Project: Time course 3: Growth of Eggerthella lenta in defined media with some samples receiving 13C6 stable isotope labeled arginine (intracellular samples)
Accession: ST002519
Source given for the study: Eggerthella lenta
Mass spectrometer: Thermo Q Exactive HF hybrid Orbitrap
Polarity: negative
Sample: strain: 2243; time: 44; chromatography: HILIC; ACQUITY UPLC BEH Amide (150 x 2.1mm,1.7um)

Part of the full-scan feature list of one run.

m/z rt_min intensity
394.8912 6.45 1.7e4
258.9161 6.47 9.4e4
182.8967 6.47 7.2e4
408.8236 6.47 5.0e4
326.9037 6.47 4.3e4
330.8074 6.47 2.8e4
196.8945 6.47 2.7e4
172.9580 6.47 2.5e4
316.8748 6.47 2.5e4
189.8664 6.47 2.3e4
386.8416 6.48 1.2e5
472.8343 6.48 2.1e4
248.8873 6.49 3.4e4
131.0350 6.49 2.3e4
177.9033 6.50 1.4e4
335.8914 6.53 8.2e4
190.8588 6.53 5.4e4
160.8044 6.53 4.4e4
162.8002 6.53 4.1e4
331.9329 6.53 2.6e4
91.0072 6.53 2.2e4
87.9254 6.53 1.7e4
213.8840 6.53 1.6e4
462.8058 6.53 1.5e4
138.8602 6.54 5.5e4
98.9069 6.54 3.3e4
142.9818 6.54 2.2e4
243.8994 6.55 4.1e4
123.9020 6.55 4.0e4
122.9756 6.55 2.7e4
168.9811 6.55 1.8e4
145.0700 6.55 1.8e4
117.0420 6.55 1.6e4
223.9088 6.55 1.6e4
126.8811 6.56 2.1e5
128.8781 6.56 1.1e5
325.8624 6.56 7.2e4
275.8800 6.56 2.8e4
327.8595 6.56 2.6e4
279.8572 6.56 2.1e4
267.8482 6.58 1.8e5
319.8276 6.58 4.5e4
121.9441 6.58 3.7e4
125.8733 6.58 1.6e5
160.8813 6.58 1.0e5
162.8790 6.58 8.2e4
160.8500 6.58 6.3e4
91.0204 6.58 4.2e4
195.8638 6.59 2.2e5
199.8594 6.59 1.1e5
221.9030 6.59 1.1e5
159.8452 6.59 9.4e4
154.9283 6.59 4.7e4
199.7869 6.61 3.4e4
317.8305 6.62 2.2e5
263.8897 6.62 1.9e5
285.8143 6.62 1.6e5
63.9560 6.62 1.5e5
64.4553 6.62 1.4e5
63.9571 6.62 1.1e5
64.4563 6.62 1.1e5
220.8533 6.62 1.0e5
223.8396 6.62 8.3e4
70.9461 6.62 7.8e4
222.8505 6.62 6.3e4
254.8266 6.62 5.4e4
64.9546 6.62 4.4e4
265.8867 6.62 4.0e4
78.9591 6.62 2.2e4
199.7932 6.63 1.1e5
90.9877 6.63 6.1e4
220.8453 6.63 4.8e4
295.8738 6.63 4.6e4
64.9555 6.63 4.3e4
164.7968 6.63 4.2e4
359.8775 6.63 3.2e4
82.9720 6.64 1.9e5
234.8509 6.64 1.9e5
196.8772 6.64 7.2e4
217.8502 6.64 6.1e4
142.9729 6.64 5.8e4
87.9727 6.64 5.4e4
223.9001 6.64 4.2e4
159.8605 6.64 3.8e4
232.8538 6.65 2.2e5
283.8174 6.65 1.9e5
177.8368 6.65 1.0e5
255.8068 6.65 8.8e4
140.9759 6.65 8.4e4
287.8114 6.65 6.6e4
191.8166 6.65 5.9e4
166.8662 6.65 5.5e4
259.8927 6.65 5.4e4
134.9434 6.65 5.1e4
233.8537 6.65 4.4e4
222.8427 6.65 3.3e4
164.8753 6.65 3.2e4
199.7559 6.66 2.2e5
170.8482 6.66 1.6e5
132.9464 6.66 1.1e5
255.7514 6.66 8.2e4
195.0415 6.66 6.7e4
184.8766 6.66 6.0e4
176.0388 6.66 5.4e4
199.7943 6.67 2.0e5
192.0668 6.67 1.8e5
178.8338 6.67 1.2e5
198.5942 6.67 8.2e4
197.0268 6.67 7.7e4
156.0667 6.67 7.1e4
129.0194 6.67 6.8e4
91.0194 6.67 6.4e4
196.5853 6.67 5.8e4
207.8927 6.67 4.6e4
177.8450 6.67 3.3e4
104.0354 6.67 6.6e4
261.8206 6.67 4.8e4
265.8511 6.68 2.0e5
166.8360 6.68 1.7e5
183.8346 6.68 9.3e4
120.9077 6.68 5.7e4
150.8867 6.68 4.8e4
159.0856 6.68 4.6e4
99.0089 6.68 4.5e4
102.9489 6.68 2.9e4
181.8375 6.69 2.0e5
89.0245 6.69 1.6e5
111.0200 6.69 1.5e5
206.8399 6.69 1.2e5
168.8323 6.69 7.6e4
96.9222 6.69 6.0e4
154.9284 6.69 5.7e4
123.8778 6.69 3.8e4
199.8593 6.70 2.1e5
98.0248 6.70 1.2e5
201.7515 6.70 7.0e4
146.0460 6.70 4.1e4
131.0542 6.70 3.6e4
101.9338 6.71 6.5e4
165.8440 6.73 1.6e5
217.8543 6.73 6.9e4
129.8673 6.73 5.3e4
102.0197 6.74 2.0e5
409.6565 6.74 1.6e5
211.8311 6.74 1.6e5
121.9046 6.74 1.4e5
114.9341 6.74 1.1e5
471.7100 6.74 1.1e5
417.6442 6.74 1.0e5
445.6753 6.74 9.0e4
442.6584 6.74 5.7e4
213.8736 6.74 5.4e4
159.8547 6.74 3.7e4
122.8942 6.74 3.4e4
447.6729 6.74 3.1e4
115.0401 6.74 2.5e4
207.9312 6.74 2.4e4
104.9114 6.74 2.1e4
184.8685 6.75 2.2e5
437.6877 6.75 1.4e5
469.7130 6.75 1.3e5
138.8815 6.75 9.7e4
440.6612 6.75 9.2e4
438.6642 6.75 7.1e4
174.8872 6.75 5.4e4
87.0088 6.75 5.3e4
253.7941 6.75 4.5e4
183.8715 6.75 4.3e4
128.8782 6.75 4.2e4
201.8532 6.75 3.8e4
123.0088 6.75 2.8e4
244.8017 6.75 2.4e4
295.7365 6.75 1.5e5
277.7703 6.75 1.2e5
299.7306 6.75 1.1e5
118.9269 6.75 6.3e4
140.8786 6.75 5.9e4
241.7935 6.75 4.9e4
473.7067 6.75 3.2e4
267.8481 6.76 2.1e5
315.8336 6.76 1.7e5
279.7673 6.76 1.3e5
164.8975 6.76 1.3e5
215.8768 6.76 8.2e4
219.8628 6.76 7.0e4
180.8998 6.76 6.4e4
234.8201 6.76 5.9e4
200.8589 6.76 5.2e4
171.8317 6.76 5.0e4
186.8656 6.76 3.8e4
235.8280 6.76 3.6e4
166.8947 6.76 3.3e4
108.9020 6.78 1.4e5
129.9364 6.78 1.3e5
132.9002 6.78 1.1e5
137.8918 6.78 9.1e4
192.9003 6.78 7.2e4
225.8973 6.78 6.4e4
269.8452 6.78 4.9e4
177.9032 6.78 4.6e4
